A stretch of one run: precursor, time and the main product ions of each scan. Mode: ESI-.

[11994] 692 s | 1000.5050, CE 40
78.958 11
146.962 6
279.233 100
300.953 7
300.964 11
301.011 15
325.737 7
511.122 6
660.240 6
711.321 6

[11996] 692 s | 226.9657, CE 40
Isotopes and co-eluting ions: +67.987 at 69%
70.998 3
86.993 7
102.988 14
114.988 14
130.983 89
142.992 2
144.999 2
158.978 100

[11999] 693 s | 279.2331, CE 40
92.966 3
104.960 3
106.928 1
118.966 4
120.961 50
136.932 9
146.960 25
148.956 66
164.926 17
166.936 2
174.955 21
190.994 3
194.932 6
211.002 2
218.990 2
222.924 14
238.995 3
250.920 28
259.002 2
279.233 100

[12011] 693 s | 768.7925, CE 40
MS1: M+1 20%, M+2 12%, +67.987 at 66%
67.017 12
146.961 15
174.957 18
279.237 34
281.252 14
300.979 100
301.021 22
587.504 14
710.956 33

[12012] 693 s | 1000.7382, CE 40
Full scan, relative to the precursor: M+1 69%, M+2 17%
78.959 15
79.073 3
152.996 5
174.957 5
256.982 4
279.156 4
279.187 3
279.198 3
279.233 100
293.100 4
301.006 7
658.224 4
835.410 4
1000.737 58

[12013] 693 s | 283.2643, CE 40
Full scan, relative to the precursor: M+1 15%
120.961 2
124.954 2
131.875 2
146.961 3
147.007 2
148.957 2
156.113 2
194.990 2
214.996 2
216.992 3
251.747 2
254.988 2
262.996 3
283.264 100

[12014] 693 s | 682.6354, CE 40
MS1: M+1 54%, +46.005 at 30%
204.121 5
255.235 5
267.238 7
294.256 5
301.000 18
337.350 32
352.147 5
383.358 13
438.399 6
498.443 5
682.637 100

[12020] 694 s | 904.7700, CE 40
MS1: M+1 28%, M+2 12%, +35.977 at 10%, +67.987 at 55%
79.087 8
82.562 8
97.786 8
179.320 10
199.548 9
201.296 9
214.416 9
215.420 100
300.964 16
301.001 19

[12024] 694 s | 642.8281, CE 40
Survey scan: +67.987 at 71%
93.060 25
103.057 26
168.846 28
171.074 29
209.260 29
301.008 100

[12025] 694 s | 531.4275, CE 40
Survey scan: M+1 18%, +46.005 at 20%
93.903 16
146.961 32
159.010 15
174.955 100
242.945 26
244.902 15
300.988 100

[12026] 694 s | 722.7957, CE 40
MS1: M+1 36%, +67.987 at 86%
160.968 15
300.340 13
300.978 100
468.120 15
475.331 16
515.957 13
525.269 13
534.838 13
711.230 20
711.355 18

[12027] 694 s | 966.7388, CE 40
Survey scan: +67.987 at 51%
193.096 20
300.937 33
300.997 100
301.055 22
437.433 27
524.351 23
711.204 25

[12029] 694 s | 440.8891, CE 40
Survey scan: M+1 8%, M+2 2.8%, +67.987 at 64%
118.965 6
146.960 64
160.976 2
174.955 100
304.914 88

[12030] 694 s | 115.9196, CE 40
62.461 16
70.515 8
99.925 18
102.375 7
115.920 100

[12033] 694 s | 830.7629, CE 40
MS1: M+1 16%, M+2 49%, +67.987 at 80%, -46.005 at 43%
65.906 14
158.959 17
299.301 17
300.999 100
587.379 17
595.490 18
812.564 22

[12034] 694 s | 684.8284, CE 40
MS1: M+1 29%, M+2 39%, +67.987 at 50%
216.164 100
216.191 58
296.785 17
300.993 44
414.948 18

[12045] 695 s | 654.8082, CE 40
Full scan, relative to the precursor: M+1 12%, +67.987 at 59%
77.016 12
89.892 14
215.070 71
215.096 100
297.196 13
300.987 47
494.026 15
529.928 14
609.767 14

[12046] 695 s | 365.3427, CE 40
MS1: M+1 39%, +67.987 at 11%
91.127 2
105.003 2
132.982 6
138.930 8
146.962 4
160.976 14
166.924 17
228.966 6
296.883 10
300.981 10
365.342 100

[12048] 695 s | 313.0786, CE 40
63.054 4
74.990 26
91.021 100
93.001 9
113.879 4
118.966 14
138.907 8
138.947 5
146.960 67
148.956 9
148.967 16
150.954 7
154.951 43
174.956 94
176.962 51
178.950 11
178.996 5
182.946 54
244.948 5
252.992 7
256.868 5
272.999 8
300.989 30

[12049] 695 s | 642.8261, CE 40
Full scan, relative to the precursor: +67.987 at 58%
54.110 28
62.474 28
73.106 34
121.785 35
144.998 31
146.594 29
221.661 67
221.683 57
248.351 34
301.007 100

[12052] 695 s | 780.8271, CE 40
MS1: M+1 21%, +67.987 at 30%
59.982 19
62.887 22
160.945 19
300.982 100
389.828 23
413.317 23

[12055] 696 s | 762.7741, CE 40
68.030 12
69.931 14
83.921 13
230.077 14
300.980 100
710.820 27

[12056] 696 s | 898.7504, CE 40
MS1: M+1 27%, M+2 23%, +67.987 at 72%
290.924 20
300.977 100
301.018 48
325.073 24

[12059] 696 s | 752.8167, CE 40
68.947 15
203.897 14
214.987 15
300.979 100
428.166 15
432.968 16
709.707 28

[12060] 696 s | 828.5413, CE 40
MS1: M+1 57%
131.903 27
295.044 25
300.992 100
320.272 26
351.198 29
465.526 27
485.402 25
494.189 27

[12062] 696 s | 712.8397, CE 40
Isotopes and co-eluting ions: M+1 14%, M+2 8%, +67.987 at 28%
101.065 21
146.961 28
174.957 40
236.243 23
275.020 24
301.005 100
322.047 21
374.296 37
440.895 26
472.490 27
543.290 22
661.693 27
710.307 34

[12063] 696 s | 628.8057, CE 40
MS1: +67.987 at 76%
260.009 25
301.006 100
446.166 28
449.328 23

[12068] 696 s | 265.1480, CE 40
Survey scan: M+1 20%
53.934 2
54.891 2
54.968 2
79.957 2
96.959 81
112.986 6
120.962 5
134.977 4
148.958 4
178.994 6
208.948 2
216.992 7
222.927 3
224.999 2
233.132 2
244.987 7
250.920 5
265.148 100

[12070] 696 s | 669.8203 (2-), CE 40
217.730 19
269.102 19
300.966 61
301.010 100
710.632 57
1063.135 17
1145.964 19

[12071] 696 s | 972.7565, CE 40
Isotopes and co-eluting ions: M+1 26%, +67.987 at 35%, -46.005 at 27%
97.902 20
228.119 20
273.702 21
300.930 21
300.991 100
710.639 21

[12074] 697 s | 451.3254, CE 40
90.974 4
118.966 6
146.960 53
150.955 6
170.062 4
174.956 72
178.950 14
246.940 5
300.979 7
301.011 5
304.914 61
323.170 6
337.186 8
451.326 100

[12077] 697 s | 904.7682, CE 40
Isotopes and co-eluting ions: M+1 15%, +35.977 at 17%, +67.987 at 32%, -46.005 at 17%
213.841 22
213.867 100
275.986 7
301.002 28

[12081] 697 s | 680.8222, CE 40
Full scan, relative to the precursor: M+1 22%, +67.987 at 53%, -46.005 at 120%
110.009 20
148.152 19
272.035 19
281.835 22
300.976 100
301.017 38
397.296 20
433.463 21

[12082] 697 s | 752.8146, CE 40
62.506 27
92.253 26
173.451 26
207.485 31
221.653 52
221.675 67
221.699 31
300.986 100
301.033 29
349.500 26

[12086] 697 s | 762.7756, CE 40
214.254 34
256.207 30
277.221 30
300.964 50
301.001 100
378.792 26
408.172 27

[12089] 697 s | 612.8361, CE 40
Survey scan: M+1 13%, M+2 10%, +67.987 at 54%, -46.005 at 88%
269.197 16
278.919 16
300.990 100
380.078 19

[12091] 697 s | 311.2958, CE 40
118.965 8
146.960 52
174.955 100
242.943 8
311.295 4

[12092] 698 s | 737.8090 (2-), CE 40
110.207 7
152.994 26
174.281 7
199.944 7
214.549 15
214.574 95
277.217 19
278.221 18
279.233 100
280.236 24
300.977 15
429.883 8
461.236 8
470.842 7
1326.200 8

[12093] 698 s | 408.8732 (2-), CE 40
73.847 3
74.007 2
79.577 2
80.014 3
81.463 2
120.961 21
125.600 2
136.933 4
146.960 16
148.956 55
152.996 5
164.915 3
164.926 12
174.955 23
214.531 8
214.572 12
214.606 3
214.679 3
221.660 5
221.681 6
222.925 14
250.920 25
254.894 3
278.915 100
282.887 5
294.889 8
304.840 3
385.505 2
408.875 9
590.942 3
807.695 3

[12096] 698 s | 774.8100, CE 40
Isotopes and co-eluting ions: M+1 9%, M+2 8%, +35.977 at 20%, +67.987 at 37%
112.840 9
215.810 100
300.999 30
373.099 11

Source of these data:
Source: Triticum aestivum
Instrument: Thermo Q Exactive HF-X Orbitrap
Extract: 80% methanol
Material: grain
Method: negative polarity, C18
Strain: Zhengmai 7698
Sample: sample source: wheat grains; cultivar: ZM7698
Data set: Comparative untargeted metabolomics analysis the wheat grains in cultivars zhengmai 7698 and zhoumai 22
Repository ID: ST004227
